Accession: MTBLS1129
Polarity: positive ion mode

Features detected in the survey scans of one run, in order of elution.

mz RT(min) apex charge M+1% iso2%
558.277 3.08 6.8e3 3 81 -
370.918 3.08 5.2e3 - - -
589.371 3.08 5.0e3 - - -
484.243 3.08 4.6e3 2 59 -
818.440 3.08 4.4e3 2 51 -
556.991 3.09 1.9e4 3 91 -
792.433 3.09 8.9e3 2 78 -
491.256 3.09 8.7e3 3 85 -
736.882 3.09 6.5e3 - - -
427.735 3.09 4.5e3 - - -
569.638 3.09 4.2e3 3 86 -
541.785 3.09 5.6e3 2 71 -
541.280 3.09 4.9e3 3 51 -
326.066 3.09 4.3e3 - - -
427.481 3.09 4.1e3 - - -
406.865 3.10 1.6e4 - - -
489.106 3.10 1.2e4 2 47 -
609.797 3.10 8.0e3 2 67 -
602.310 3.10 4.5e3 - - -
443.011 3.10 4.2e3 - - -
442.759 3.10 4.1e3 2 67 -
160.042 3.11 2.1e4 - - -
548.054 3.11 1.7e4 - - -
780.213 3.11 1.0e4 1 39 -
390.611 3.11 8.9e3 - - -
593.825 3.11 4.7e3 2 64 -
651.323 3.11 3.2e4 3 102 -
243.206 3.11 1.7e4 - - -
547.803 3.11 1.3e4 2 86 -
498.483 3.11 7.4e3 - - -
498.234 3.11 7.0e3 2 61 -
663.971 3.11 6.9e3 3 111 -
730.059 3.11 5.2e3 3 136 -
548.553 3.11 5.0e3 - - -
976.473 3.11 4.2e3 2 111 -
481.751 3.12 2.0e4 2 60 -
962.491 3.12 9.2e3 1 51 -
503.734 3.12 7.6e3 2 56 -
321.498 3.12 7.3e3 3 78 -
120.080 3.12 4.2e3 - - -
